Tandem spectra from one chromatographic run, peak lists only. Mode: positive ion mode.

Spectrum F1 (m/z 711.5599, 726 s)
158.9719  66, 177.0654  57, 226.9520  84, 245.0753  66, 284.1226  67, 362.9263  84, 371.1638  56, 391.2691  75, 406.9238  80, 413.1656  66, 415.3247  471, 416.3282  101, 443.3512  61, 455.3904  60, 456.3251  83, 472.3492  65, 576.3841  79, 576.4973  539, 576.6112  57, 577.4981  167, 578.5062  136, 608.3864  66, 632.5229  87, 643.1575  61, 645.5048  53, 708.4534  70, 709.5102  69, 711.5635  999

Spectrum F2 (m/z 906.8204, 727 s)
149.0965  120, 158.9654  244, 181.0491  102, 226.9518  999, 294.9395  136, 351.8466  111, 356.1823  81, 362.9286  260, 418.0299  82, 430.9078  170, 466.5460  113, 498.9104  113, 526.2953  91, 566.8881  111, 577.5006  88, 634.8719  428, 637.0054  82, 702.8563  165, 703.8630  134, 704.8693  82, 719.5853  93, 770.8495  165, 845.6063  145, 863.1456  84, 903.6212  195, 904.5657  118, 904.6125  172, 904.6613  120

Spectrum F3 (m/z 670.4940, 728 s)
211.2491  51, 226.9520  285, 239.2379  43, 281.0448  49, 282.7823  47, 283.2627  44, 284.2633  46, 311.3047  74, 334.1240  55, 335.1272  48, 340.1716  49, 362.9293  76, 430.9105  58, 446.2492  190, 447.2467  48, 558.3760  298, 559.3777  60, 560.3727  57, 569.9878  47, 573.5233  43, 602.5057  107, 603.5204  85, 637.4216  43, 652.5514  53, 666.2475  50, 666.7767  45, 668.6313  110, 670.5005  999

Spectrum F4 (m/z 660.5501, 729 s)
158.9668  128, 225.0746  336, 226.0772  75, 226.9515  142, 252.8746  82, 320.8657  127, 352.8921  90, 437.2001  72, 438.0412  84, 478.3405  72, 495.2665  101, 515.0789  73, 529.4219  75, 549.3348  188, 550.3297  93, 551.3336  72, 589.4916  73, 591.5126  84, 592.4999  181, 593.4970  163, 596.8406  76, 601.4467  70, 602.4475  73, 602.6106  78, 657.3591  87, 657.4972  102, 658.4976  235, 660.5551  999

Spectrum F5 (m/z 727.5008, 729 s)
167.0661  39, 226.9462  63, 388.8499  37, 420.8813  44, 466.5307  62, 471.3503  47, 541.8105  39, 547.8815  38, 584.3347  36, 592.4895  41, 593.5275  45, 594.8344  36, 596.5246  36, 660.5954  36, 661.5701  53, 664.4458  39, 684.4402  37, 685.4367  999, 686.4381  580, 687.4432  141, 688.4724  37, 723.6238  41, 724.5576  45, 724.7933  36, 725.5006  53, 725.5358  41, 725.8383  36, 727.4999  61

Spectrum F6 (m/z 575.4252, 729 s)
158.9636  7, 194.9677  7, 200.9706  7, 221.0406  7, 226.9543  9, 270.2644  7, 336.6973  7, 351.1777  13, 352.2044  7, 371.1674  13, 423.8185  7, 437.1501  8, 439.1513  9, 444.2729  7, 463.3039  39, 464.2999  8, 470.4409  11, 507.1389  10, 531.5250  7, 561.9064  7, 572.4225  8, 572.5755  12, 573.0798  7, 573.3396  11, 573.3947  11, 573.4470  11, 573.5306  16, 575.4282  999

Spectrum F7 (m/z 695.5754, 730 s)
90.9780  19, 130.0934  22, 216.9179  19, 219.9177  19, 226.9539  28, 255.7560  21, 259.1245  18, 292.8661  22, 301.2242  22, 311.2925  23, 312.2863  23, 352.9218  27, 355.8851  18, 410.8668  18, 421.8953  20, 456.8348  18, 493.3277  20, 498.9081  42, 556.8610  32, 608.5308  19, 638.8440  18, 680.4526  19, 691.7899  23, 692.4772  32, 692.5880  21, 692.7845  27, 693.5632  216, 695.5791  999

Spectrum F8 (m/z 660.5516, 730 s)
123.1213  260, 139.1241  186, 158.9649  467, 161.0585  234, 179.0787  260, 207.0687  212, 208.0766  182, 225.0778  947, 226.9505  843, 236.1575  199, 252.8713  385, 273.1917  216, 311.9312  225, 329.1920  212, 330.2869  208, 387.2208  225, 489.3135  394, 490.3281  264, 490.4264  190, 495.2657  350, 589.5121  303, 592.4933  830, 593.5042  290, 595.3827  186, 657.3969  260, 658.4984  246, 658.6260  195, 660.5605  999

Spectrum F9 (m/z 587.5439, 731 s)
139.0796  55, 140.9587  61, 214.1514  93, 226.9541  53, 245.1094  59, 245.1624  53, 260.1187  72, 264.2236  79, 284.3204  69, 291.2374  64, 353.9247  61, 417.2935  59, 443.3677  61, 490.4168  76, 500.2740  61, 516.4936  58, 517.2175  56, 525.8019  55, 544.5389  66, 549.4152  59, 551.3246  53, 553.3731  72, 583.9197  55, 584.3396  63, 584.3837  64, 585.3406  72, 585.4306  73, 587.5470  999

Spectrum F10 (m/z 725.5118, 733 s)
122.0949  50, 152.1521  46, 158.9705  44, 226.9547  107, 233.1192  52, 288.2842  42, 313.2621  56, 351.2911  47, 415.3293  48, 447.3289  42, 455.1704  42, 506.9470  42, 508.5703  44, 592.4873  138, 592.8121  49, 624.4771  44, 634.8936  44, 637.7449  56, 658.5384  90, 660.5701  44, 661.4975  85, 683.6145  50, 685.4356  999, 686.4390  387, 687.4354  130, 705.3618  48, 723.4607  68, 725.5109  209

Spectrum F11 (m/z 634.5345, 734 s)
90.9781  9, 92.9725  7, 158.9641  32, 226.9508  102, 227.9524  13, 294.9390  14, 362.9281  114, 363.9257  17, 364.9336  12, 416.3715  8, 430.9120  136, 431.9190  16, 482.5333  8, 485.3564  7, 498.9034  65, 535.4193  7, 535.7048  8, 564.4835  7, 566.8901  14, 610.3494  8, 616.5271  14, 631.4265  14, 631.4983  32, 631.5552  8, 632.4390  8, 632.4899  22, 632.5643  7, 634.5384  999

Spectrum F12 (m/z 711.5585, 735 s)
115.0892  95, 158.9660  92, 193.1965  97, 226.9497  434, 287.1193  112, 297.1390  103, 307.0655  99, 373.1564  106, 415.3268  583, 442.9115  117, 463.4049  90, 467.5351  95, 469.5294  90, 472.9378  126, 495.2578  164, 517.1048  95, 538.0841  90, 551.3222  97, 572.7997  117, 576.5052  115, 579.5228  106, 634.8776  108, 645.4763  90, 646.5131  90, 708.4511  95, 709.5991  99, 709.9557  90, 711.5596  999

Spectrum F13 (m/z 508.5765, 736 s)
116.1098  72, 226.9438  58, 254.2861  133, 256.2617  202, 270.3120  66, 275.1878  69, 284.3011  137, 285.3384  58, 295.1938  66, 298.3099  69, 302.9853  61, 316.6662  69, 340.3593  97, 355.3717  67, 366.1245  60, 371.1623  115, 371.2063  70, 372.1701  66, 375.2005  81, 394.2074  63, 439.1588  69, 460.3044  67, 464.1850  60, 490.5347  100, 505.5136  87, 506.5175  94, 506.5715  88, 508.5777  999

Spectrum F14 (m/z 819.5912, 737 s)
146.1136  13, 158.9649  10, 257.8364  12, 265.9711  10, 271.1661  10, 283.2609  10, 327.2431  10, 328.3023  13, 330.2920  11, 425.2926  10, 491.4357  12, 522.6000  13, 559.4400  11, 560.5561  10, 578.3779  10, 582.4385  10, 607.4542  10, 708.1351  10, 751.5287  24, 752.5521  16, 807.5725  10, 815.5118  14, 815.6325  17, 815.6817  10, 816.6775  12, 817.5751  15, 817.6230  10, 819.6000  999

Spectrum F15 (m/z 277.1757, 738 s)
137.0949  83, 212.0288  68, 216.1459  73, 234.1689  91, 254.0225  61, 275.1292  66, 275.1589  59, 277.1761  999

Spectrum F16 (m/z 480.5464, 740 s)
139.0092  44, 140.9635  41, 158.9593  46, 214.2009  34, 216.1948  43, 226.9496  42, 228.2675  39, 242.2794  43, 268.3021  42, 270.3211  44, 305.2372  35, 344.1620  51, 364.0518  39, 381.3035  38, 441.2900  64, 442.2957  37, 469.3824  43, 478.3755  35, 478.5420  43, 479.0373  34, 480.5495  999

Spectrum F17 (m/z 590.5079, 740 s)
100.1179  72, 160.9728  77, 184.8955  74, 203.9126  81, 226.9520  85, 252.8747  85, 258.0911  89, 261.1789  83, 270.2810  75, 322.2786  79, 439.1416  77, 456.8437  72, 474.4316  83, 474.7524  89, 506.5561  72, 521.4213  70, 525.2862  70, 529.4359  89, 547.3741  77, 554.8956  103, 555.4207  85, 587.3754  128, 587.4783  87, 587.5498  389, 588.3663  75, 588.4954  407, 588.5531  349, 590.5120  999

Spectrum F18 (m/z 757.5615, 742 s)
90.9743  82, 156.9834  78, 158.9618  127, 185.0849  80, 260.1379  93, 313.1275  87, 403.2523  80, 431.2618  111, 441.6724  73, 486.0007  91, 491.3896  82, 515.3873  122, 540.9356  80, 561.3898  76, 563.4788  89, 589.0537  98, 622.5333  167, 623.5391  111, 627.4460  87, 628.5102  129, 645.4487  231, 690.4145  75, 693.5554  75, 713.3845  76, 714.5756  75, 728.3069  100, 755.5940  98, 757.5599  999

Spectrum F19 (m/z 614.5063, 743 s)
158.9583  57, 182.1592  46, 187.0611  65, 209.0424  61, 226.9480  46, 233.1460  56, 254.3198  46, 270.9751  55, 362.9282  85, 391.1902  49, 406.9076  46, 409.9561  52, 424.9873  48, 444.8440  50, 451.5171  55, 476.8404  49, 503.4080  54, 529.4542  52, 546.9599  47, 550.9883  59, 567.4444  47, 604.4099  65, 611.4285  272, 611.5507  66, 611.9299  137, 612.4181  146, 612.6679  65, 614.5135  999

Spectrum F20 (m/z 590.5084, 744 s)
125.1347  8, 158.9645  6, 184.9146  8, 239.2721  7, 317.9069  8, 352.9041  7, 355.2704  7, 391.1552  6, 404.4710  8, 436.1738  7, 498.9135  8, 525.2805  6, 555.3885  7, 556.3597  8, 569.0151  7, 574.5244  22, 576.5131  10, 581.6640  8, 587.2849  8, 587.4120  8, 587.4554  11, 587.5522  35, 588.3193  8, 588.4238  9, 588.4953  26, 588.5505  31, 588.7438  7, 590.5140  999

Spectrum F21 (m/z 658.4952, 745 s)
146.1108  34, 207.9995  33, 210.1201  37, 275.0822  42, 283.3150  36, 291.2377  37, 303.0720  34, 323.1440  34, 435.3056  44, 452.9861  40, 460.1551  40, 538.8105  38, 545.3467  37, 588.5338  35, 589.4979  33, 590.5105  999, 590.6299  34, 591.1945  33, 591.5144  275, 592.5229  186, 593.5215  88, 612.5049  64, 613.4938  58, 638.4785  36, 655.4929  54, 655.6124  38, 656.4845  43, 656.6115  54

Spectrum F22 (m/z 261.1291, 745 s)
105.9592  78, 141.0818  80, 160.9780  59, 165.1224  72, 182.0815  69, 188.9746  50, 191.9043  75, 259.1054  74, 259.2980  69, 261.1305  999

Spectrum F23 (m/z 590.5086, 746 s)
226.9538  12, 320.8604  6, 553.3828  7, 587.4597  5, 587.5426  16, 588.5000  14, 588.5413  8, 590.5128  999

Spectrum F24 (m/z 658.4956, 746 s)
158.9630  35, 162.1795  41, 179.0757  33, 226.9517  45, 289.7994  43, 309.2242  37, 312.2304  37, 329.2538  37, 355.3452  32, 399.1774  39, 453.1679  34, 517.9829  45, 558.2432  34, 572.5120  32, 587.4854  36, 588.5005  33, 590.4120  45, 590.5101  999, 591.5092  502, 592.5276  126, 593.5255  34, 594.5378  51, 612.4948  77, 617.3603  33, 638.4666  47, 655.9280  35, 656.4877  61, 658.4893  52

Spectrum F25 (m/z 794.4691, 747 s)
158.9654  358, 171.2071  82, 226.9077  95, 226.9513  999, 281.1852  119, 318.8548  75, 362.3000  95, 362.9177  81, 367.1455  88, 393.0583  75, 396.4229  77, 418.3839  71, 420.8869  73, 422.2924  77, 465.2186  75, 480.5675  77, 486.4090  73, 511.2566  81, 514.9077  105, 526.7883  75, 590.5184  136, 593.5397  79, 632.1027  84, 714.7781  115, 790.4082  73, 790.5505  77, 791.5427  110, 792.5919  71

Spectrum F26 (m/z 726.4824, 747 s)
130.1591  34, 158.9679  29, 218.9212  29, 226.9504  46, 243.9422  33, 270.9779  31, 288.1548  38, 343.2244  31, 385.1791  28, 388.2472  29, 420.9023  38, 432.2789  29, 475.3156  34, 533.9318  28, 540.9024  32, 590.5093  999, 590.7638  30, 591.5121  418, 592.5234  152, 592.5984  36, 671.5942  29, 685.4311  158, 686.4305  95, 687.4346  54, 705.4330  30, 720.4487  39, 724.4324  39, 724.7228  35

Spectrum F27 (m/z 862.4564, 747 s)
135.1254  98, 158.9629  181, 226.9505  999, 290.0699  100, 291.2064  98, 293.1715  107, 294.9366  457, 311.1091  154, 324.9056  100, 336.9198  100, 389.8722  109, 440.7939  102, 498.8835  102, 561.2647  111, 573.3701  130, 590.5193  196, 591.5126  196, 624.8726  100, 634.5240  100, 650.8400  107, 660.8315  107, 726.4971  109, 822.7378  105, 858.6026  145, 859.5274  122, 859.6994  135, 860.6642  107, 862.4479  132

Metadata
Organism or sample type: Cyanobacteria
Acquired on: maXis
Preparation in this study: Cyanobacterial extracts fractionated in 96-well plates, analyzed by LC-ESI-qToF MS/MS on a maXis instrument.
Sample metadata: method: LC-ESI-qToF MS/MS, maXis
Study: Cyanobacteria
Accession: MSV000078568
